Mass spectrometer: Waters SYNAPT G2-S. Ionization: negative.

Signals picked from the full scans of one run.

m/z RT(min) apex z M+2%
487.243 10.62 1.0e3 - -
550.313 10.62 9.9e2 - -
820.575 10.62 4.8e2 - -
839.484 10.65 1.0e3 1 -
872.458 10.65 7.9e2 - -
495.309 10.65 7.3e2 - -
796.574 10.65 7.2e2 - -
807.579 10.65 7.1e2 - -
481.301 10.65 6.2e2 - -
971.510 10.65 5.6e2 - -
887.458 10.65 5.5e2 - -
774.508 10.65 5.2e2 - -
949.493 10.65 4.3e2 - -
848.497 10.65 3.7e2 - -
838.423 10.66 2.0e3 1 -
492.345 10.66 1.2e3 - -
538.314 10.66 8.6e2 - -
844.500 10.66 7.8e2 - -
897.506 10.66 4.9e2 - -
754.386 10.66 4.6e2 - -
552.366 10.68 1.9e3 - -
923.505 10.68 1.2e3 - -
706.379 10.68 9.2e2 - -
842.552 10.68 8.5e2 - -
521.287 10.68 8.1e2 - -
796.527 10.68 7.2e2 - -
564.330 10.68 6.6e2 - -
872.497 10.68 4.6e2 - -
771.570 10.70 3.2e3 1 -
850.470 10.70 1.4e3 - -
804.475 10.70 6.8e2 - -
910.431 10.70 6.3e2 - -
857.476 10.70 5.2e2 - -
841.548 10.70 5.0e2 - -
840.529 10.70 4.3e2 - -
863.491 10.70 4.3e2 - -
489.276 10.71 3.9e3 1 -
877.575 10.71 2.2e3 - -
718.355 10.71 1.8e3 1 -
879.499 10.71 1.8e3 - -
283.110 10.71 1.5e3 - -
409.309 10.71 8.6e2 - -
905.515 10.71 7.4e2 - -
798.526 10.71 6.4e2 - -
753.414 10.71 6.1e2 - -
920.521 10.71 6.0e2 - -
617.343 10.71 5.3e2 - -
452.277 10.71 4.3e2 - -
477.280 10.71 4.2e2 - -
473.281 10.73 3.2e3 1 -
854.491 10.73 1.8e3 - -
718.532 10.73 1.7e3 - -
898.487 10.73 1.1e3 - -
813.419 10.73 1.1e3 - -
875.468 10.73 1.0e3 - -
860.415 10.73 8.2e2 - -
760.401 10.73 7.8e2 - -
835.528 10.73 6.9e2 - -
844.466 10.73 6.2e2 - -
818.541 10.73 5.6e2 - -
465.303 10.73 5.0e2 - -
890.517 10.73 4.9e2 - -
612.350 10.75 1.4e3 - -
842.505 10.75 1.3e3 - -
450.298 10.75 1.1e3 - -
900.514 10.75 9.3e2 - -
395.255 10.75 7.7e2 - -
507.286 10.75 7.5e2 - -
419.256 10.75 6.9e2 - -
806.530 10.75 5.8e2 - -
650.364 10.75 4.7e2 - -
944.472 10.75 4.5e2 - -
847.422 10.75 3.7e2 - -
563.245 10.77 2.7e3 - -
810.506 10.77 2.5e3 1 -
492.309 10.77 1.9e3 - -
297.243 10.77 1.9e3 - -
593.293 10.77 1.4e3 - -
901.543 10.77 1.4e3 - -
505.271 10.77 1.1e3 - -
772.400 10.77 8.2e2 1 -
852.498 10.77 6.2e2 - -
728.519 10.77 5.9e2 - -
889.503 10.77 5.6e2 - -
418.299 10.77 5.3e2 - -
858.473 10.77 4.8e2 - -
826.428 10.77 4.4e2 - -
732.371 10.78 2.7e3 1 -
838.556 10.78 8.5e2 - -
896.488 10.78 8.2e2 - -
596.322 10.78 8.0e2 - -
853.565 10.78 7.6e2 - -
818.448 10.78 6.1e2 - -
871.490 10.78 5.3e2 - -
457.250 10.78 5.2e2 - -
994.472 10.78 4.7e2 1 -
748.567 10.78 4.7e2 - -
828.470 10.78 3.9e2 - -
634.373 10.78 3.8e2 - -
745.553 10.80 3.1e3 - -
806.578 10.80 2.7e3 - -
841.498 10.80 2.5e3 - -
888.456 10.80 2.4e3 - -
663.332 10.80 1.6e3 - -
812.540 10.80 7.6e2 - -
815.555 10.80 6.9e2 - -
861.439 10.80 6.5e2 - -
928.478 10.80 4.9e2 - -
686.366 10.80 4.6e2 - -
893.531 10.80 4.5e2 - -
736.374 10.80 4.1e2 - -
837.416 10.83 3.4e3 - -
601.297 10.83 1.4e3 - -
931.597 10.83 1.4e3 - -
929.498 10.83 1.4e3 - -
706.388 10.83 1.3e3 - -
875.562 10.83 9.3e2 - -
750.504 10.83 8.6e2 1 -
836.509 10.83 6.9e2 - -
901.502 10.83 6.9e2 - -
900.589 10.83 6.1e2 - -
850.434 10.83 6.1e2 - -
696.386 10.83 5.7e2 - -
935.535 10.83 5.3e2 - -
856.463 10.83 4.9e2 - -
782.531 10.83 4.5e2 - -
676.344 10.85 3.0e3 - -
791.484 10.85 1.8e3 - -
816.572 10.85 1.7e3 - -
843.459 10.85 1.4e3 - -
869.477 10.85 1.3e3 - -
812.504 10.85 9.3e2 1 -
851.471 10.85 7.9e2 1 -
803.504 10.85 6.8e2 - -
831.491 10.85 4.9e2 - -
890.547 10.85 4.5e2 - -
962.491 10.85 4.3e2 - -
622.334 10.86 3.8e3 - -
450.298 10.86 2.6e3 - -
880.502 10.86 1.1e3 - -
873.502 10.86 8.9e2 - -
735.370 10.86 8.9e2 - -
832.509 10.86 8.7e2 - -
892.527 10.86 8.6e2 - -
902.503 10.86 8.5e2 - -
492.256 10.86 6.8e2 - -
692.374 10.86 6.0e2 - -
782.491 10.86 5.5e2 - -
806.496 10.86 4.8e2 - -
761.459 10.86 4.1e2 - -
933.526 10.88 1.7e3 - -
746.385 10.88 1.2e3 1 -
767.483 10.88 9.0e2 1 -
756.552 10.88 8.4e2 - -
582.236 10.90 1.8e3 - -
796.516 10.90 1.8e3 - -
880.492 10.90 1.3e3 - -
857.499 10.90 6.3e2 - -
664.347 10.90 5.2e2 - -
961.485 10.90 5.1e2 - -
952.539 10.90 4.9e2 - -
895.486 10.90 4.5e2 - -
947.509 10.91 3.0e3 1 -
843.512 10.91 2.2e3 - -
635.338 10.91 1.0e3 - -
846.532 10.91 9.6e2 - -
830.514 10.91 7.0e2 - -
836.539 10.91 6.3e2 - -
864.531 10.91 6.0e2 - -
862.516 10.91 5.9e2 - -
908.481 10.91 5.4e2 - -
966.427 10.91 4.4e2 - -
840.558 10.91 4.1e2 - -
921.525 10.91 3.7e2 - -
577.260 10.93 3.9e3 - -
623.337 10.93 1.4e3 - -
677.348 10.93 1.1e3 - -
726.505 10.93 1.0e3 1 -
526.295 10.93 8.0e2 - -
930.505 10.93 7.6e2 - -
881.508 10.93 7.1e2 - -
828.511 10.93 7.1e2 - -
687.542 10.93 6.5e2 - -
840.495 10.93 5.9e2 - -
841.577 10.93 5.7e2 - -
856.514 10.93 5.5e2 - -
897.494 10.93 5.2e2 - -
279.163 10.93 4.7e2 - -
812.416 10.95 2.3e3 - -
814.549 10.95 1.5e3 - -
636.348 10.95 1.4e3 - -
815.483 10.95 1.3e3 - -
792.487 10.95 1.2e3 - -
951.521 10.95 7.3e2 - -
870.475 10.95 6.0e2 - -
750.497 10.95 4.7e2 - -
808.510 10.95 4.4e2 - -
860.448 10.95 4.4e2 - -
528.309 10.95 3.9e2 - -
874.489 10.97 1.9e3 - -
